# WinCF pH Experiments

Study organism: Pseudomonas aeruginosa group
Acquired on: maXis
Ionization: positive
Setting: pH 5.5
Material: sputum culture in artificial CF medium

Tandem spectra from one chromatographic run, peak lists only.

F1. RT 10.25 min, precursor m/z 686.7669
612.7230/7.67
610.7207/13.48
549.7449/8.80
383.3755/8.33
382.3826/13.38
327.2991/12.44
326.3027/19.18
325.3004/65.87
313.2393/7.76
308.2786/27.22
307.2728/13.75
295.2065/7.86
270.2177/17.68
269.2142/59.86
253.1729/13.20
252.1986/19.84
251.1954/100.00
233.1774/27.42
223.1905/12.35
207.1535/11.88
205.1704/22.27
118.1384/10.76

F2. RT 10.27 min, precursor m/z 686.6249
611.5807/6.79
610.5898/12.40
456.3858/6.79
364.2761/7.07
326.2338/13.31
325.2307/25.00
309.2110/8.33
308.2116/21.36
307.2142/10.50
290.2011/8.12
270.1626/9.52
269.2005/7.91
269.1572/60.69
253.1567/9.74
252.1467/16.60
251.1952/7.98
251.1418/100.00
233.1310/17.43
223.1418/9.38
205.1290/23.80
187.1145/10.93
161.1297/9.88

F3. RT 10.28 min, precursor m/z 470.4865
470.4879/100.00
468.0607/7.95
466.6811/7.32
446.4496/6.70
429.4140/7.32
422.4964/8.10
340.4207/11.05
337.3757/7.01
326.2442/7.63
271.2910/8.72
270.3064/8.72
255.2991/14.79
254.2919/12.92
244.1595/6.70
243.1572/8.41
215.1756/6.70
172.1522/7.01
141.1542/7.16
132.1271/7.79
108.1110/7.16
106.0968/10.59
102.0910/11.36

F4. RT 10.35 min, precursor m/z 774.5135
774.5123/100.00
772.4930/27.27
714.4871/7.09
712.4789/5.53
654.4525/5.42
592.5610/7.41
495.5723/5.64
408.2447/7.62
407.2466/5.64
353.1797/8.86
352.1740/11.60
351.1780/9.72
337.1260/10.74
334.1623/22.81
296.1227/7.84
295.1184/16.10
277.1072/17.18
264.2635/7.09
259.1011/10.52
185.0782/15.14
184.0728/82.52
146.9845/5.31

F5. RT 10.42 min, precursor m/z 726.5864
589.5605/10.90
465.3449/12.78
439.2686/17.76
395.1837/9.96
364.2142/10.36
325.1700/11.85
309.1352/9.83
308.1521/11.44
307.1518/9.42
305.2109/9.01
297.1081/11.71
279.0868/14.40
271.0813/14.40
269.1048/21.94
254.0712/9.29
253.0701/100.00
251.0925/10.63
235.0911/13.60
223.0940/16.55
204.1803/10.36
181.0518/22.88
148.0807/9.01

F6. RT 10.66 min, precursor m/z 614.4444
614.4405/100.00
611.6399/4.28
558.3735/6.17
507.3950/4.00
503.3157/6.84
502.3143/31.93
501.7065/3.84
390.1862/7.29
277.1275/6.84
255.1212/5.51
251.1477/4.06
239.0927/11.35
224.0686/4.90
211.0576/4.95
205.1401/5.34
199.0558/5.34
193.0808/4.73
181.0498/20.13
178.1251/4.50
118.0852/9.34
109.0604/3.78
93.0830/3.84

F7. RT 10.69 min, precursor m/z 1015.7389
708.5173/2.20
663.5084/2.47
663.4462/3.07
524.5988/2.17
523.5984/7.78
522.5946/26.93
521.3717/7.89
520.3675/36.77
519.3649/100.00
518.4191/2.17
497.3906/2.80
367.2473/2.83
349.3082/2.38
349.1956/2.80
312.1825/2.65
311.1873/3.10
255.1220/6.69
227.1989/3.07
204.1570/2.29
200.0603/2.89
199.0566/2.62
181.0490/3.20

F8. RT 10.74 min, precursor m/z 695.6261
679.6280/9.51
567.4765/9.51
465.4124/11.04
391.3193/9.07
353.2654/9.07
338.2099/9.40
335.2552/11.91
322.2046/12.89
321.1977/17.92
320.1986/100.00
307.2473/9.51
302.1833/20.87
292.1988/13.77
279.1780/11.91
275.1888/16.72
274.1835/17.48
253.1103/23.94
235.0954/14.87
228.1760/8.64
207.0951/10.60
165.1138/8.31
101.0865/10.93

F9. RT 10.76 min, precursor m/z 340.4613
333.8610/40.50
324.3325/39.67
266.2296/43.80
257.2514/45.46
257.2209/35.55
255.2192/47.12
174.1311/33.89
173.1408/36.35
158.1926/33.89
150.1092/42.14
144.1792/37.18
139.1555/33.89
125.1324/35.55
123.1586/43.80
117.1034/48.75
116.1401/100.00
102.1311/38.84
100.1037/51.22
97.1247/41.33
95.1170/42.14
88.0996/95.02
79.0785/43.80

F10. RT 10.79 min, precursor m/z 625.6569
623.5503/21.19
622.6196/21.42
432.5102/16.19
373.4585/15.71
332.3552/14.28
308.2181/15.95
299.2821/14.28
272.1664/15.23
254.1506/33.33
253.1463/100.00
235.1318/66.89
225.1467/24.52
207.1329/60.50
191.1294/23.10
183.1465/17.61
181.1441/15.00
181.1057/82.13
179.1309/18.33
163.1241/20.00
162.1125/23.80
161.1132/23.80
135.0931/14.76

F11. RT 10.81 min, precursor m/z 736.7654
736.7639/16.03
734.7144/38.55
733.7137/100.00
673.6685/32.25
664.6543/16.03
663.6580/41.80
608.5824/15.82
552.4998/17.85
551.4899/37.52
494.7093/13.39
333.2044/14.40
289.1953/15.21
288.2595/13.59
244.8459/17.24
185.1312/18.05
184.1297/100.00
181.1049/15.01
139.1206/14.00
125.1348/17.44
125.0436/13.39
110.1009/13.59
86.1113/14.00

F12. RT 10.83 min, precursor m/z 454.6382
452.6551/100.00
426.5006/17.73
419.3578/18.57
407.4655/20.25
381.3235/19.83
380.1404/21.94
364.3719/17.73
354.2797/17.73
322.3713/20.25
257.3018/19.40
203.2075/18.98
173.1416/22.78
172.1828/24.04
168.1294/21.10
165.1881/18.15
164.1752/23.20
137.1768/18.15
132.1383/21.94
111.1510/26.16
109.1312/24.04
109.0980/22.78
97.0918/19.83
